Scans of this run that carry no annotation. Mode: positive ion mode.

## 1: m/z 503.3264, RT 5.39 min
242.1528 4 | 244.1689 100 | 245.1721 16 | 246.1756 1 | 260.1638 81 | 261.1670 13 | 262.1701 1

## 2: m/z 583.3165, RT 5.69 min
260.1646 1 | 268.0966 21 | 269.0994 3 | 270.1844 100 | 271.1880 16 | 272.1920 1 | 314.1411 3 | 336.1197 2

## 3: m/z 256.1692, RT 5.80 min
146.0604 14 | 159.0676 78 | 172.0752 37 | 173.0829 9 | 174.0542 7 | 175.0623 32 | 184.0753 36 | 185.0827 27 | 186.0546 100 | 186.0892 9 | 188.0707 13 | 200.0699 8 | 202.0862 7 | 256.1689 63

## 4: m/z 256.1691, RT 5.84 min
146.0596 10 | 159.0677 100 | 160.0740 6 | 168.0808 5 | 172.0751 43 | 173.0833 11 | 174.0552 6 | 175.0619 25 | 184.0750 52 | 185.0821 37 | 186.0541 71 | 186.0899 14 | 188.0702 10 | 256.1689 75

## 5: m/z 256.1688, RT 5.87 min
146.0605 7 | 159.0678 100 | 160.0740 7 | 168.0803 6 | 172.0754 41 | 173.0825 8 | 175.0623 15 | 184.0750 50 | 185.0823 36 | 186.0544 49 | 186.0900 10 | 188.0702 6 | 198.0904 4 | 256.1686 74

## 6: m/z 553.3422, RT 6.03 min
159.0674 1 | 260.1634 1 | 268.1694 100 | 269.1725 21 | 270.1844 20 | 271.1878 5 | 284.1661 1 | 286.1795 98 | 287.1838 20 | 288.1865 1 | 290.1490 2

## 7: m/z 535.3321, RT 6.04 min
268.1690 100 | 269.1725 17 | 270.1842 18 | 271.1880 3

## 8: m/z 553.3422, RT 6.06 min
184.0742 1 | 268.1685 100 | 269.1725 17 | 270.1846 21 | 271.1880 2 | 284.1644 3 | 286.1793 92 | 287.1824 15 | 288.1851 1 | 290.1511 3

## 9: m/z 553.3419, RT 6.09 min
268.1686 81 | 269.1722 13 | 270.1842 56 | 271.1887 7 | 284.1647 5 | 284.2010 2 | 285.1665 1 | 286.1791 100 | 287.1826 18 | 288.1847 2

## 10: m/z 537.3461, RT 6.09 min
268.1686 82 | 269.1721 15 | 270.1843 100 | 271.1882 16 | 272.1912 1

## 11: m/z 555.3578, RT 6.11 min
268.1685 69 | 269.1738 12 | 270.1835 61 | 271.1892 14 | 272.1937 2 | 284.1639 10 | 284.2028 4 | 285.1667 2 | 286.1795 100 | 287.1830 24 | 290.1506 6 | 292.1651 2 | 294.1832 3 | 296.2016 6

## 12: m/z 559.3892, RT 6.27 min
270.1845 37 | 271.1881 8 | 272.2001 100 | 273.2036 18 | 274.2066 2 | 288.1953 87 | 289.1988 17 | 290.2015 2 | 292.1671 2

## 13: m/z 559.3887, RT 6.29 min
270.1846 45 | 271.1881 10 | 272.2003 100 | 273.2032 18 | 274.2061 2 | 288.1953 98 | 289.1986 18 | 290.2013 2 | 292.1668 2

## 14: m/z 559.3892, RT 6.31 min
270.1842 44 | 271.1881 10 | 272.2001 100 | 273.2035 20 | 274.2066 1 | 288.1949 93 | 289.1986 17 | 290.2033 1 | 292.1669 7 | 294.1816 4

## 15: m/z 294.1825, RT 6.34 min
159.0681 100 | 160.0748 11 | 172.0761 19 | 173.0826 5 | 183.0677 16 | 184.0749 39 | 185.0834 27 | 186.0909 9 | 196.0764 5 | 198.0917 20 | 199.0974 7 | 210.0925 6 | 225.1140 4 | 294.1820 13

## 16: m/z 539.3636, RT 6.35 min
270.1847 100 | 271.1880 14 | 272.2004 48 | 273.2039 4

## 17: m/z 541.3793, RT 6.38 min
185.0850 1 | 212.0957 1 | 232.1336 2 | 244.1715 1 | 268.1669 2 | 270.1851 100 | 271.1881 20 | 272.0974 1 | 272.2001 85 | 273.2030 15 | 274.2058 1 | 285.2049 1 | 286.1815 1 | 312.1935 1

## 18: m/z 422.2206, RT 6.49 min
83.0515 5 | 83.0903 5 | 182.0835 6 | 197.0704 20 | 210.0780 90 | 211.0830 33 | 212.0913 5 | 227.0296 8 | 236.0939 34 | 251.1204 9 | 279.1111 16 | 407.1992 17 | 408.2004 12 | 422.2195 100

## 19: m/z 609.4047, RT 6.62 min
185.0828 6 | 296.2004 81 | 297.2037 15 | 298.2162 56 | 299.2202 9 | 313.2356 9 | 314.2111 100 | 315.2150 18 | 316.2195 2 | 318.1208 1 | 318.1846 4 | 320.1994 1 | 321.2012 1 | 607.3642 2

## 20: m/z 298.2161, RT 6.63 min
158.0599 2 | 159.0677 41 | 160.0728 5 | 168.0804 2 | 172.0749 29 | 173.0816 8 | 184.0750 14 | 185.0810 17 | 186.0871 10 | 198.0905 2 | 199.0977 1 | 200.1061 1 | 296.2008 1 | 298.2157 100

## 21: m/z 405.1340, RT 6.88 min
124.0429 2 | 128.0695 2 | 134.0361 2 | 181.0738 2 | 197.0701 37 | 198.0756 6 | 209.0706 100 | 210.0746 16 | 211.0836 4 | 236.0970 3 | 387.1255 6 | 388.1270 3 | 391.1201 2 | 405.1342 12

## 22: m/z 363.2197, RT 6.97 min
71.0872 4 | 73.0291 12 | 85.1021 6 | 105.0004 100 | 106.0023 3 | 106.9973 2 | 159.0107 2 | 160.0178 2 | 177.0206 15 | 188.0695 2 | 195.0314 5 | 197.0700 3 | 210.0797 3 | 295.1090 2

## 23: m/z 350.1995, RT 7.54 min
159.0711 11 | 182.0846 42 | 184.0761 14 | 197.0701 10 | 199.0995 10 | 210.0785 100 | 211.0841 37 | 223.0833 20 | 223.1261 9 | 236.0954 32 | 251.1178 24 | 279.1147 27 | 335.1771 16 | 350.1990 82

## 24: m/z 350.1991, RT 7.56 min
182.0817 16 | 184.0779 6 | 197.0709 10 | 209.1062 5 | 210.0789 100 | 211.0855 33 | 212.0957 7 | 223.0869 12 | 236.0951 16 | 251.1183 23 | 279.1136 21 | 335.1764 20 | 336.1776 7 | 350.2005 67

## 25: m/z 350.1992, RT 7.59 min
182.0836 23 | 184.0723 6 | 210.0784 100 | 211.0834 21 | 212.0894 8 | 223.0862 10 | 223.1212 6 | 236.0953 23 | 237.0977 12 | 251.1169 8 | 264.2683 6 | 279.1145 24 | 335.1714 8 | 350.1990 44

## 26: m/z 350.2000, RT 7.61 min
139.1105 4 | 182.0834 24 | 197.0702 7 | 210.0780 100 | 211.0846 17 | 212.1046 5 | 223.0897 5 | 223.1190 3 | 224.0925 4 | 236.0954 19 | 251.1165 29 | 279.1128 13 | 335.1760 23 | 350.1992 54

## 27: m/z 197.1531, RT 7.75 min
114.9464 10 | 134.0620 8 | 137.0533 8 | 152.0482 12 | 153.0449 16 | 168.0672 62 | 169.0770 100 | 170.0800 22 | 179.0606 66

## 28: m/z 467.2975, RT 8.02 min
123.1181 3 | 155.0692 5 | 183.0981 3 | 211.0882 4 | 279.1128 3 | 279.1553 6 | 297.1670 17 | 298.1745 3 | 307.1871 6 | 325.1986 38 | 326.1999 9 | 335.2189 14 | 353.2270 5 | 467.2985 100

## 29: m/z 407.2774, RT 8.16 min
105.0700 8 | 107.0902 7 | 145.0339 11 | 184.0734 10 | 195.1739 10 | 210.0792 12 | 212.0962 12 | 231.1104 7 | 236.0918 8 | 237.1066 7 | 237.1485 16 | 294.1299 9 | 334.2772 7 | 407.2756 100

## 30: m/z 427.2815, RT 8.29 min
121.0631 11 | 146.0820 36 | 167.1055 17 | 176.1077 14 | 189.0142 15 | 211.0889 13 | 236.0950 24 | 251.1147 14 | 270.1857 30 | 271.1912 14 | 279.1165 19 | 286.1819 12 | 315.1167 13 | 427.2819 100

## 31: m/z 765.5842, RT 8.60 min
184.0725 84 | 185.0765 10 | 186.0808 8 | 210.0793 6 | 211.0871 5 | 260.1628 9 | 288.1927 8 | 380.2904 5 | 386.2685 7 | 409.2926 100 | 410.2989 22 | 627.5305 6 | 763.5066 18 | 763.6002 7

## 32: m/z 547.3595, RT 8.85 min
104.0523 4 | 209.0777 4 | 210.0807 5 | 211.0839 5 | 260.1638 10 | 261.1698 7 | 286.1786 11 | 288.1938 14 | 298.3462 4 | 322.2070 4 | 334.2025 4 | 403.2474 18 | 545.3453 11 | 547.3633 100

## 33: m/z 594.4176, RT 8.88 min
116.0723 4 | 210.0778 10 | 211.0873 5 | 212.0856 5 | 227.0809 3 | 261.1674 3 | 270.1855 3 | 310.3120 9 | 311.3167 3 | 312.1823 10 | 327.3366 7 | 337.2716 4 | 436.2173 3 | 594.4188 100

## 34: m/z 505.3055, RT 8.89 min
207.0575 14 | 209.0732 13 | 225.0659 30 | 441.2897 24 | 467.2711 9 | 468.2784 15 | 469.2876 81 | 470.2899 27 | 471.2987 11 | 486.2859 25 | 487.2976 100 | 488.2995 46 | 489.3005 10 | 505.3058 62

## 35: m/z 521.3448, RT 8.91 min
209.1133 4 | 210.0797 4 | 211.1306 4 | 237.1449 4 | 260.1681 5 | 307.1872 17 | 335.2215 4 | 351.2155 8 | 361.2353 4 | 379.2458 38 | 380.2491 6 | 501.3769 6 | 519.2612 7 | 521.3447 100

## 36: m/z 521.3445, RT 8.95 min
165.0888 2 | 210.0768 2 | 237.1454 6 | 260.1648 2 | 307.1874 17 | 308.1930 3 | 335.2278 1 | 351.2141 4 | 361.2321 2 | 379.2447 37 | 380.2493 11 | 501.3777 2 | 519.2657 3 | 521.3451 100

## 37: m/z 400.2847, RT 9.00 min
159.0694 8 | 162.0562 4 | 211.0865 2 | 251.1174 2 | 258.1494 3 | 260.1646 100 | 261.1688 12 | 262.1745 2 | 272.1668 2 | 283.2661 2 | 288.1971 15 | 289.1976 10 | 381.3000 2 | 398.3047 41

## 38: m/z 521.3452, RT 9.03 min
165.0896 3 | 237.1453 9 | 260.1643 4 | 261.1664 3 | 307.1879 14 | 333.2052 3 | 351.2144 19 | 352.2246 3 | 361.2369 5 | 379.2452 34 | 380.2531 9 | 381.2539 3 | 501.3768 4 | 521.3450 100

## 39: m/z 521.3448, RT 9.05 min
181.0839 6 | 183.0976 5 | 260.1648 6 | 307.1893 6 | 323.1800 5 | 333.2025 4 | 351.2152 23 | 352.2190 6 | 361.2377 5 | 363.2523 5 | 379.2461 30 | 380.2495 10 | 407.2765 3 | 521.3445 100

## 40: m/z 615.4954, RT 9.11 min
104.0715 1 | 107.0491 1 | 132.1014 1 | 135.1201 1 | 211.0863 1 | 229.1472 1 | 232.0590 2 | 249.1080 1 | 284.1597 1 | 286.1808 1 | 513.3532 1 | 605.9382 1 | 613.4460 3 | 615.4948 100

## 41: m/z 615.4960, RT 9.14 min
118.0934 8 | 123.1154 5 | 210.0792 6 | 211.0872 17 | 225.0687 6 | 258.1464 7 | 259.0879 7 | 260.1625 12 | 278.1292 7 | 288.1983 10 | 346.2058 6 | 613.3730 9 | 613.4438 32 | 615.4953 100

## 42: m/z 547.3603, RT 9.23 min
125.0973 3 | 211.0935 11 | 233.1141 5 | 263.1638 7 | 288.1950 3 | 307.1861 18 | 308.1912 5 | 339.2890 3 | 375.1744 3 | 377.2332 4 | 387.2526 5 | 405.2619 40 | 406.2654 10 | 547.3608 100

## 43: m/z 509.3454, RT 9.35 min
211.1317 6 | 258.1703 5 | 260.1662 4 | 321.2015 23 | 322.2099 5 | 325.1989 7 | 338.3028 5 | 339.3086 5 | 349.2357 21 | 350.2381 13 | 353.2307 19 | 471.2995 4 | 507.3698 14 | 509.3443 100

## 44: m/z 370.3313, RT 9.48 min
69.0731 6 | 86.0618 6 | 142.1594 18 | 154.1579 24 | 156.1735 18 | 180.1776 9 | 198.1869 14 | 210.1858 7 | 228.1962 100 | 229.1975 19 | 232.0569 6 | 324.3277 6 | 368.4274 46 | 370.3310 18

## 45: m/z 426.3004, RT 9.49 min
123.0810 7 | 137.0599 8 | 149.0236 9 | 157.0921 8 | 162.0540 6 | 199.0922 6 | 258.1847 6 | 286.1811 100 | 287.1856 26 | 288.1829 10 | 314.2133 6 | 369.4348 6 | 391.2659 7 | 410.3615 8

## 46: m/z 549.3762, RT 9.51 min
98.0605 2 | 211.1332 3 | 237.1451 6 | 260.1649 2 | 264.2699 5 | 288.1971 2 | 335.2220 10 | 336.2227 3 | 361.2320 4 | 379.2448 22 | 380.2493 4 | 407.2772 20 | 408.2819 3 | 549.3754 100

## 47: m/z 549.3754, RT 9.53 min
98.0603 3 | 116.0733 2 | 211.0863 3 | 237.1468 7 | 264.2677 7 | 272.1673 2 | 335.2194 18 | 336.2260 2 | 378.2990 3 | 379.2455 11 | 380.2516 2 | 407.2773 25 | 408.2794 8 | 549.3757 100

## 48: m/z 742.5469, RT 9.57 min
154.1237 8 | 184.1342 6 | 186.1513 5 | 240.1580 11 | 258.1691 64 | 259.1740 11 | 484.3970 4 | 496.4004 4 | 552.4278 4 | 570.4370 27 | 571.4402 10 | 603.5348 5 | 605.5486 4 | 742.5447 100

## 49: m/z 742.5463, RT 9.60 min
120.9681 4 | 184.1333 8 | 222.1455 4 | 240.1583 9 | 258.1696 78 | 259.1739 13 | 332.2056 4 | 467.3765 4 | 570.4377 30 | 571.4382 12 | 603.5377 5 | 605.5540 4 | 740.5183 5 | 742.5452 100

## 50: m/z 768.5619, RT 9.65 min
166.1218 3 | 172.1320 4 | 184.1327 5 | 186.1480 3 | 210.1483 5 | 232.0617 3 | 240.1597 9 | 258.1702 58 | 259.1745 9 | 510.4124 3 | 578.4418 6 | 596.4524 33 | 597.4572 14 | 768.5609 100

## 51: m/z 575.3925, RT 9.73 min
161.1311 2 | 211.0878 2 | 260.1633 3 | 263.1601 6 | 335.2197 13 | 336.2242 3 | 387.2477 8 | 405.2619 22 | 406.2642 4 | 407.2688 3 | 433.2937 15 | 434.2964 7 | 573.4255 3 | 575.3928 100

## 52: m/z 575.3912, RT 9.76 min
165.0917 2 | 211.1307 3 | 263.1623 5 | 335.2175 12 | 336.2205 2 | 353.2320 4 | 387.2507 6 | 405.2613 23 | 406.2649 6 | 407.2724 2 | 415.2849 2 | 433.2923 24 | 434.3002 6 | 575.3905 100

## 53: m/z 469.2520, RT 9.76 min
109.1015 15 | 198.0781 6 | 227.0276 16 | 228.0315 11 | 229.0438 19 | 241.0428 38 | 242.0478 5 | 255.0600 14 | 256.0633 5 | 260.1644 9 | 283.0533 13 | 301.0635 74 | 302.0703 15 | 469.2528 100

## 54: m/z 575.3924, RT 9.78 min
95.0880 2 | 183.0981 2 | 211.0877 2 | 233.1127 2 | 263.1633 3 | 335.2192 11 | 336.2257 2 | 353.2344 2 | 387.2536 6 | 405.2626 11 | 433.2928 38 | 434.2965 9 | 519.2645 2 | 575.3909 100

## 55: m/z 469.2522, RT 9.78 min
184.0981 7 | 212.1042 13 | 227.0285 30 | 229.0436 31 | 231.0397 8 | 241.0432 77 | 243.0405 7 | 255.0609 16 | 260.1640 23 | 283.0526 22 | 301.0643 77 | 302.0674 10 | 303.0649 9 | 469.2540 100

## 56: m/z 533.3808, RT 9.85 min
155.1084 11 | 195.1005 9 | 292.1368 9 | 307.1104 26 | 321.1914 16 | 322.1970 9 | 349.2367 18 | 363.1718 29 | 364.1775 11 | 418.2607 9 | 419.2376 20 | 473.3192 8 | 495.3025 51 | 533.3837 100

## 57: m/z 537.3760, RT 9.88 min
258.1511 8 | 260.1627 14 | 264.2674 6 | 282.2800 6 | 286.1793 8 | 321.2038 7 | 349.2353 22 | 353.2283 6 | 354.2337 4 | 377.2677 11 | 381.2620 14 | 497.2774 15 | 498.2794 6 | 537.3767 100

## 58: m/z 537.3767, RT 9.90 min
258.1486 16 | 260.1631 14 | 264.2683 9 | 282.2782 7 | 286.1799 12 | 307.1125 6 | 349.2331 16 | 353.2300 9 | 363.1726 6 | 377.2683 23 | 381.2625 11 | 497.2796 21 | 498.2793 7 | 537.3769 100

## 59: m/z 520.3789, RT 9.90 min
183.0674 5 | 184.0744 6 | 197.0843 3 | 207.0535 1 | 240.1375 100 | 241.1411 22 | 242.1503 1 | 260.1647 7 | 261.1674 1 | 501.3107 1 | 520.3739 1

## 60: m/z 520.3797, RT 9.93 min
159.0777 2 | 183.0688 6 | 184.0756 4 | 197.0818 4 | 240.1380 100 | 241.1411 21 | 242.1439 3 | 258.1488 2 | 260.1638 31 | 261.1675 4 | 266.1534 4 | 443.3350 2 | 481.2846 2 | 518.4405 3

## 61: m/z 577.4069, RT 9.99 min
165.0908 4 | 237.1483 3 | 265.1822 2 | 335.2199 3 | 363.2522 11 | 379.2476 5 | 381.2575 4 | 389.2637 3 | 407.2780 23 | 408.2743 8 | 435.3097 9 | 436.3174 3 | 575.5043 8 | 577.4064 100

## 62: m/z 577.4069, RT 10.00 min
95.0866 3 | 237.1457 7 | 260.1655 3 | 363.2503 15 | 364.2568 4 | 379.2473 8 | 381.2609 5 | 407.2780 28 | 408.2816 6 | 435.3096 9 | 436.3068 4 | 575.4243 3 | 575.5025 4 | 577.4084 100

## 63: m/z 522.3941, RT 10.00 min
197.0838 1 | 240.1375 2 | 242.1536 5 | 258.1498 3 | 260.1644 100 | 261.1674 25 | 262.1703 1 | 520.2687 1 | 522.3927 5

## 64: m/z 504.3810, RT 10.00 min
80.0518 2 | 158.0802 2 | 215.1299 2 | 226.0739 2 | 244.1343 1 | 263.1433 2 | 288.2094 1 | 310.2288 2 | 335.1835 2 | 402.7367 1 | 488.3558 6 | 489.3479 2 | 502.3947 2 | 504.3820 100

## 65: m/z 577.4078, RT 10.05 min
95.0859 2 | 335.2188 3 | 336.2240 2 | 363.2504 11 | 364.2555 2 | 389.2665 3 | 407.2772 30 | 408.2794 6 | 409.2887 2 | 435.3099 5 | 575.4260 2 | 575.4673 2 | 575.5100 3 | 577.4069 100

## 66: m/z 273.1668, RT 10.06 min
73.0863 9 | 147.0686 12 | 159.0692 23 | 160.0720 12 | 163.0855 16 | 172.0724 14 | 173.0801 23 | 174.0846 13 | 175.0633 61 | 186.0556 25 | 188.0715 18 | 189.0798 16 | 232.0632 21 | 273.1674 100

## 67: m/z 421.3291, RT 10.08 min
125.0641 4 | 127.1111 5 | 132.0808 4 | 146.9823 9 | 168.1015 6 | 190.0299 4 | 210.0801 7 | 211.0879 7 | 260.1698 5 | 267.1115 4 | 291.1565 5 | 321.1477 10 | 322.1512 4 | 421.3287 100

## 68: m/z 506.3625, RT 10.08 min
135.1158 4 | 196.0737 3 | 197.0812 9 | 198.0907 5 | 226.0900 3 | 226.1225 100 | 227.1255 8 | 297.2717 3 | 470.3388 5 | 478.3667 3 | 488.3528 18 | 489.3574 7 | 504.3517 8 | 506.3639 23

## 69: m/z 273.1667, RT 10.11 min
83.0500 8 | 147.0689 18 | 159.0666 61 | 160.0745 20 | 172.0741 12 | 175.0610 70 | 176.0687 15 | 186.0573 24 | 188.0714 22 | 190.0905 11 | 201.0768 14 | 202.0917 18 | 271.1560 9 | 273.1675 100

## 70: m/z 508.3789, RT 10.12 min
116.0740 5 | 197.0820 17 | 198.0895 7 | 211.0865 4 | 212.0958 6 | 226.1211 100 | 227.1256 34 | 242.1541 4 | 258.1482 7 | 260.1624 4 | 274.1433 5 | 297.2831 7 | 506.3542 7 | 506.3939 11

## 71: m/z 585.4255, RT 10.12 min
83.0887 7 | 211.0886 7 | 255.1486 64 | 256.1514 14 | 286.1828 6 | 313.2751 24 | 347.1954 22 | 348.1977 8 | 525.8973 16 | 526.8998 6 | 529.8981 6 | 543.9118 7 | 583.4256 9 | 585.4252 100

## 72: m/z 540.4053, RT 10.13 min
258.1478 100 | 259.1531 14 | 260.1621 9 | 264.2663 3 | 276.1589 14 | 277.1641 4 | 286.1796 27 | 287.1860 4 | 288.1942 3 | 304.1883 3 | 497.2780 10 | 498.2829 7 | 538.4186 5 | 540.4077 9

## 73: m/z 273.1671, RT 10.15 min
97.0648 8 | 130.0658 20 | 147.0710 20 | 159.0669 70 | 160.0706 23 | 175.0625 62 | 176.0650 15 | 186.0529 18 | 187.0579 7 | 188.0713 27 | 216.1030 9 | 218.1581 8 | 238.1278 8 | 273.1672 100

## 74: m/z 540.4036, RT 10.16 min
258.1481 100 | 259.1518 18 | 260.1636 7 | 274.1412 2 | 276.1588 21 | 277.1614 3 | 286.1804 7 | 287.1814 2 | 288.1955 4 | 304.1893 2 | 497.2795 6 | 498.2877 5 | 538.4186 10 | 540.4050 12

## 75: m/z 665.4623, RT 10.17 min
158.1206 5 | 307.1878 5 | 325.1996 6 | 335.2200 8 | 353.2305 14 | 381.2610 6 | 477.3203 13 | 495.3375 5 | 496.3310 4 | 505.3506 7 | 506.3510 4 | 523.3621 17 | 524.3636 5 | 665.4597 100

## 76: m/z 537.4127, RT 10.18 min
258.1479 100 | 259.1519 12 | 260.1628 7 | 274.1807 3 | 276.1588 16 | 282.2807 5 | 286.1825 5 | 307.1079 3 | 363.1715 8 | 364.1743 4 | 441.2193 3 | 497.2799 14 | 498.2839 6 | 537.4120 58

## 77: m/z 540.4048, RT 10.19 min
256.1328 2 | 258.1481 100 | 259.1514 18 | 260.1634 11 | 261.1671 2 | 274.1796 2 | 276.1576 16 | 277.1625 3 | 286.1810 2 | 288.1942 7 | 497.2794 7 | 498.2835 4 | 538.4150 13 | 540.4049 7

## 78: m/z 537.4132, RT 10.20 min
256.1314 10 | 258.1486 100 | 260.1642 13 | 276.1598 17 | 282.2796 12 | 286.1793 9 | 299.3055 8 | 307.1100 9 | 363.1728 14 | 364.1761 8 | 497.2819 29 | 498.2841 9 | 535.3997 12 | 537.4128 97

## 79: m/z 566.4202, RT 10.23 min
260.1662 2 | 282.2794 3 | 284.1655 5 | 286.1797 100 | 287.1828 19 | 288.1946 8 | 289.2004 1 | 290.1194 2 | 302.2123 1 | 304.1893 16 | 305.1936 4 | 310.3129 2 | 564.4297 1 | 566.4208 11

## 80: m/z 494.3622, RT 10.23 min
159.0662 4 | 232.1325 100 | 233.1374 14 | 234.1373 3 | 237.2233 3 | 240.1349 4 | 242.1539 9 | 251.0474 3 | 260.1643 7 | 268.1685 31 | 269.1729 7 | 288.1963 3 | 363.1667 4 | 494.3617 3

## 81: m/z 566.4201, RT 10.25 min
162.0556 1 | 188.0714 1 | 260.1659 3 | 282.2798 2 | 284.1652 2 | 286.1795 100 | 287.1830 21 | 288.1912 4 | 289.1979 1 | 290.1223 3 | 304.1905 20 | 305.1953 5 | 310.3123 2 | 566.4194 12

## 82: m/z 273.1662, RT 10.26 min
93.0574 9 | 99.0445 6 | 132.0435 11 | 132.0600 6 | 159.0665 29 | 174.0563 7 | 175.0637 56 | 176.0643 6 | 186.0561 10 | 188.0702 25 | 230.1423 6 | 232.0585 15 | 256.2303 10 | 273.1662 100

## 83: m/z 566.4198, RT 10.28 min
258.1446 3 | 260.1636 28 | 282.2780 4 | 284.1639 13 | 286.1797 100 | 287.1835 17 | 288.1947 15 | 289.1991 4 | 299.3031 3 | 304.1904 15 | 305.1911 4 | 310.3108 7 | 377.2700 4 | 566.4174 18

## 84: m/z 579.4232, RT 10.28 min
109.1023 2 | 239.1600 3 | 286.1795 3 | 296.2030 4 | 335.2202 3 | 353.2335 3 | 363.2510 9 | 364.2545 2 | 381.2611 12 | 391.2812 6 | 392.2869 2 | 409.2908 32 | 410.2974 9 | 579.4232 100

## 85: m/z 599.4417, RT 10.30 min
95.0860 1 | 241.1682 2 | 260.1641 3 | 269.1646 47 | 270.1674 10 | 271.1668 2 | 287.1782 2 | 288.1927 2 | 313.2748 6 | 314.2756 2 | 343.2018 4 | 361.2118 18 | 362.2151 5 | 599.4413 100

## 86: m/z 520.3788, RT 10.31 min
159.0684 2 | 162.0529 1 | 183.0672 2 | 184.0733 4 | 197.0853 1 | 240.1366 5 | 241.1394 1 | 258.1472 2 | 260.1635 100 | 261.1674 17 | 268.1691 39 | 269.1727 6 | 518.4360 3 | 520.3858 2

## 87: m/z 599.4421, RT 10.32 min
95.0864 2 | 241.1681 1 | 269.1643 68 | 270.1681 10 | 287.1761 6 | 288.1953 2 | 296.2017 2 | 313.2732 9 | 314.2754 2 | 343.2031 4 | 361.2116 25 | 362.2128 5 | 363.2185 1 | 599.4417 100

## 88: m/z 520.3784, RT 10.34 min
183.0681 8 | 184.0750 5 | 197.0843 5 | 240.1375 100 | 241.1411 12 | 258.1497 20 | 259.1527 4 | 260.1643 74 | 261.1680 14 | 268.1689 42 | 269.1745 7 | 284.1648 4 | 518.4381 15 | 520.3712 4

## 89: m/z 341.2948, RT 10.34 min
105.0312 4 | 106.0583 3 | 134.0711 6 | 135.1213 4 | 158.0802 4 | 159.0890 5 | 171.0919 4 | 172.0863 3 | 172.1003 4 | 176.0704 3 | 200.2083 3 | 254.1630 4 | 282.0765 3 | 341.2939 100

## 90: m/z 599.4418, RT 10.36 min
244.1347 7 | 260.1636 8 | 268.1706 7 | 269.1651 45 | 270.1658 11 | 287.1744 11 | 288.1928 7 | 313.2727 26 | 314.2793 4 | 343.2047 11 | 361.2117 19 | 362.2166 5 | 597.4655 5 | 599.4416 100

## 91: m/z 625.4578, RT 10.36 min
124.0754 1 | 241.1684 1 | 269.1638 36 | 270.1656 5 | 287.1765 4 | 339.2906 8 | 340.2891 2 | 343.2016 3 | 344.2032 2 | 361.2110 14 | 362.2130 3 | 525.8979 2 | 623.0281 2 | 625.4565 100

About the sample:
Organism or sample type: Pseudomonas aeruginosa
Acquired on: impact
Preparation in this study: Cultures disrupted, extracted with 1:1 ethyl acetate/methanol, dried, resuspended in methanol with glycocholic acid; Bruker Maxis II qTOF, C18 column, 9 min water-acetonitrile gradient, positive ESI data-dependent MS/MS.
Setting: static 24-well plate, 37 C
Porcine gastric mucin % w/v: 0.5
Strain: PAO1
Medium: Romling artificial sputum medium
Time: 72 h
Data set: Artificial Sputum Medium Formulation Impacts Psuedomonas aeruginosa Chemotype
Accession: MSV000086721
